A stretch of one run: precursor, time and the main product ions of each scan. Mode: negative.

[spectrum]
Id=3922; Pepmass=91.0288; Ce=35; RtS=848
Masse 50.002 Int. 24
Masse 59.966 Int. 5
Masse 64.018 Int. 3
Masse 65.013 Int. 3
Masse 67.067 Int. 3
Masse 74.990 Int. 43
Masse 75.961 Int. 3
Masse 91.029 Int. 100

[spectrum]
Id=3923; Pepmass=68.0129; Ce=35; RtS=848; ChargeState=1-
Masse 50.002 Int. 35
Masse 65.997 Int. 3
Masse 68.013 Int. 100

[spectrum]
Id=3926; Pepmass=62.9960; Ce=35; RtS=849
Masse 62.996 Int. 100

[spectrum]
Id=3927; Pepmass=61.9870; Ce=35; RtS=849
Masse 61.987 Int. 100
Masse 61.995 Int. 23

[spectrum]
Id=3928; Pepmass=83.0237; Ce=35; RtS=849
Masse 56.000 Int. 1
Masse 65.013 Int. 1
Masse 66.958 Int. 1
Masse 68.000 Int. 1
Masse 74.933 Int. 1
Masse 76.028 Int. 1
Masse 83.024 Int. 100

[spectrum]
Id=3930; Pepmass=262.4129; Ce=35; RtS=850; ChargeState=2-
Masse 74.993 Int. 45
Masse 236.921 Int. 35
Masse 249.911 Int. 52
Masse 257.929 Int. 77
Masse 258.429 Int. 100
Masse 258.928 Int. 81
Masse 262.414 Int. 62
Masse 271.419 Int. 36
Masse 271.917 Int. 40
Masse 280.919 Int. 35

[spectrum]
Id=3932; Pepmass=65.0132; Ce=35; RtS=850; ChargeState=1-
Masse 64.005 Int. 2
Masse 64.969 Int. 1
Masse 65.013 Int. 100

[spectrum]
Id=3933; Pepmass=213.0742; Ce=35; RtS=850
Masse 63.961 Int. 10
Masse 64.969 Int. 21
Masse 92.049 Int. 3
Masse 93.053 Int. 4
Masse 136.043 Int. 3
Masse 141.001 Int. 4
Masse 142.004 Int. 5
Masse 147.100 Int. 8
Masse 149.116 Int. 12
Masse 213.078 Int. 100

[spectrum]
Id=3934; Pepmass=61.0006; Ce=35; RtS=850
Masse 60.992 Int. 100

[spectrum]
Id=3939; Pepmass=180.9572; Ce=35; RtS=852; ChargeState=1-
Masse 74.993 Int. 100
Masse 93.033 Int. 5
Masse 140.965 Int. 42
Masse 158.975 Int. 16
Masse 180.957 Int. 3

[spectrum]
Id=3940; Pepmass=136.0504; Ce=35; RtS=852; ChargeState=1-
Masse 63.961 Int. 19
Masse 75.993 Int. 17
Masse 94.040 Int. 21
Masse 95.024 Int. 18
Masse 96.032 Int. 24
Masse 106.040 Int. 26
Masse 109.040 Int. 15
Masse 118.040 Int. 32
Masse 133.984 Int. 19
Masse 136.051 Int. 100

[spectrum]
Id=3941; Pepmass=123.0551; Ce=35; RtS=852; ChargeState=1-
Masse 58.029 Int. 19
Masse 65.013 Int. 9
Masse 81.045 Int. 74
Masse 82.029 Int. 31
Masse 82.031 Int. 6
Masse 95.013 Int. 6
Masse 96.044 Int. 6
Masse 96.117 Int. 6
Masse 123.055 Int. 100

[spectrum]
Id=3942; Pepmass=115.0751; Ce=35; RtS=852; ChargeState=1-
Masse 55.052 Int. 5
Masse 57.035 Int. 5
Masse 63.974 Int. 5
Masse 71.013 Int. 12
Masse 71.049 Int. 15
Masse 73.039 Int. 18
Masse 74.993 Int. 44
Masse 78.931 Int. 5
Masse 95.890 Int. 5
Masse 115.075 Int. 100

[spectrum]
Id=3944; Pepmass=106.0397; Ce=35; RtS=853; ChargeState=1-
Masse 55.005 Int. 1
Masse 59.995 Int. 1
Masse 64.018 Int. 11
Masse 65.013 Int. 14
Masse 84.043 Int. 1
Masse 88.061 Int. 1
Masse 106.040 Int. 100

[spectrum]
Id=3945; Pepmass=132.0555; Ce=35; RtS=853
Masse 64.018 Int. 6
Masse 65.013 Int. 12
Masse 67.029 Int. 64
Masse 74.993 Int. 24
Masse 81.045 Int. 19
Masse 90.016 Int. 5
Masse 91.029 Int. 100
Masse 93.000 Int. 6
Masse 105.045 Int. 31
Masse 132.056 Int. 88

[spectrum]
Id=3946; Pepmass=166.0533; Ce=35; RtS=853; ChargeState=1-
Masse 74.993 Int. 2
Masse 79.956 Int. 46
Masse 80.964 Int. 4
Masse 97.039 Int. 2
Masse 124.051 Int. 3
Masse 139.050 Int. 2
Masse 166.054 Int. 100

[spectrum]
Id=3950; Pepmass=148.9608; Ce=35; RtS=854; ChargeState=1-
Masse 74.993 Int. 61
Masse 87.007 Int. 3
Masse 106.040 Int. 3
Masse 148.961 Int. 100

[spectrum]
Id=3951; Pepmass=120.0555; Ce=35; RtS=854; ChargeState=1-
Masse 59.073 Int. 2
Masse 61.987 Int. 6
Masse 65.013 Int. 3
Masse 65.997 Int. 2
Masse 79.029 Int. 3
Masse 94.992 Int. 6
Masse 120.056 Int. 100

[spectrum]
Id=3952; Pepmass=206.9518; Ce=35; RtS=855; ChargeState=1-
Masse 74.993 Int. 2
Masse 132.983 Int. 6
Masse 148.961 Int. 1
Masse 206.952 Int. 100

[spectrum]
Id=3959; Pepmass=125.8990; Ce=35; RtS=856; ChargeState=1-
Masse 51.991 Int. 2
Masse 78.907 Int. 3
Masse 82.029 Int. 2
Masse 87.023 Int. 2
Masse 125.899 Int. 100

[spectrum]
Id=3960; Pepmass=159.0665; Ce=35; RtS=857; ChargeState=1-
Masse 65.013 Int. 40
Masse 74.993 Int. 67
Masse 76.990 Int. 23
Masse 78.918 Int. 100
Masse 93.053 Int. 13
Masse 106.040 Int. 62
Masse 118.040 Int. 24
Masse 132.056 Int. 39
Masse 132.983 Int. 16
Masse 159.067 Int. 73

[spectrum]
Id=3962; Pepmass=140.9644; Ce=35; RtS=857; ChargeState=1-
Masse 63.961 Int. 5
Masse 74.993 Int. 100

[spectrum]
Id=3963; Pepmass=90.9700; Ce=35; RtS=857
Masse 50.002 Int. 5
Masse 59.966 Int. 1
Masse 61.092 Int. 1
Masse 64.018 Int. 1
Masse 70.006 Int. 1
Masse 73.092 Int. 1
Masse 73.879 Int. 1
Masse 74.990 Int. 12
Masse 90.970 Int. 100

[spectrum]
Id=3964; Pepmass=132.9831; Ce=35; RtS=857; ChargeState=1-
Masse 65.013 Int. 1
Masse 71.013 Int. 1
Masse 74.993 Int. 9
Masse 91.029 Int. 1
Masse 93.000 Int. 3
Masse 106.040 Int. 1
Masse 115.002 Int. 1
Masse 132.983 Int. 100

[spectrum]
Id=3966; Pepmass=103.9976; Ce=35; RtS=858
Masse 60.008 Int. 100
Masse 63.897 Int. 13
Masse 63.899 Int. 11
Masse 90.001 Int. 11
Masse 103.998 Int. 11

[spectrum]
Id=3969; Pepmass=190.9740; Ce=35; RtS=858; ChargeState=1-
Masse 74.993 Int. 1
Masse 90.970 Int. 1
Masse 132.983 Int. 3
Masse 134.981 Int. 1
Masse 150.959 Int. 2
Masse 164.939 Int. 3
Masse 190.974 Int. 100

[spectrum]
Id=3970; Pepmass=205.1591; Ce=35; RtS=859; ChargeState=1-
Masse 74.992 Int. 1
Masse 205.159 Int. 100

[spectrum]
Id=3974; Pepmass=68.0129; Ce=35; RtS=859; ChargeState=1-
Masse 50.002 Int. 33
Masse 65.997 Int. 2
Masse 68.013 Int. 100

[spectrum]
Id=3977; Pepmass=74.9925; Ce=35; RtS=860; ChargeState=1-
Masse 59.966 Int. 1
Masse 74.993 Int. 100

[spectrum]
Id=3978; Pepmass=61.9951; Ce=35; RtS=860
Masse 61.987 Int. 100
Masse 61.995 Int. 24

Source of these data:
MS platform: Q Exactive
Setting: Puget Sound seawater, 8 m depth, summer
Dose: 90 nM
Treatment: 13C7,15N-labelled homarine
Material: marine particulate matter on filter
Method: HILIC negative mode DDA
Latitude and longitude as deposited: 48.15 N, 123.01 W
Time: 6 hours
Dataset: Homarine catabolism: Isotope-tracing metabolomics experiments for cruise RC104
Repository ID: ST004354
